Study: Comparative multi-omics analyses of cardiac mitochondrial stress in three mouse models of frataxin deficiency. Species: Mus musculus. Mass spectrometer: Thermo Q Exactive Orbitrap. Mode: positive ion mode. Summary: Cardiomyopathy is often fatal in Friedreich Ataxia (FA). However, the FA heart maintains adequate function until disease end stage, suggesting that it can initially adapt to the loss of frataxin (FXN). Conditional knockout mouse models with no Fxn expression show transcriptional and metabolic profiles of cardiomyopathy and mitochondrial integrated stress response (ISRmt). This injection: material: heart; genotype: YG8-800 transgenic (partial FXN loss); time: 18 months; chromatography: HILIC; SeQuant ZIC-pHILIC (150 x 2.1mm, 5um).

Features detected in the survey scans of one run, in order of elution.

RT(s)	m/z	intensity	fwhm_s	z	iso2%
628	213.142	1.9e5	43	-	-
628	959.669	1.6e5	9	-	-
628	131.081	1.6e5	7	-	-
628	112.039	1.4e5	11	-	-
628	102.091	8.5e4	14	-	-
628	85.052	8.2e4	9	-	-
628	418.159	5.5e4	8	-	-
629	793.203	2.5e5	7	-	-
629	359.167	5.6e4	19	-	-
630	216.063	3.3e5	11	-	-
630	174.128	1.9e5	36	-	-
630	99.055	1.3e5	62	-	-
630	74.023	1.2e5	8	-	-
630	229.067	1.1e5	8	-	-
630	181.028	1.1e5	18	-	-
631	132.071	2.8e5	6	-	-
631	206.077	2.6e5	30	-	-
631	668.188	2.5e5	8	-	-
631	75.031	1.1e5	8	-	-
631	354.284	1.0e5	8	-	-
631	96.044	8.6e4	28	-	-
633	773.076	3.7e5	6	1	30
633	343.164	2.5e5	10	-	-
633	161.128	1.9e5	12	-	-
633	170.092	1.8e5	22	-	-
633	134.081	1.7e5	7	-	-
633	230.140	1.5e5	19	-	-
633	794.130	1.5e5	7	-	-
633	147.510	1.0e5	4	-	-
633	358.208	9.8e4	5	-	-
633	593.415	9.6e4	7	-	-
633	97.076	6.6e4	5	-	-
634	247.166	4.1e5	198	-	-
634	132.072	3.1e5	7	-	-
634	290.134	1.6e5	10	-	-
634	565.156	1.0e5	6	-	-
634	240.096	9.3e4	17	-	-
634	199.180	8.6e4	28	-	-
634	179.064	8.6e4	18	-	-
634	213.159	6.3e4	21	-	-
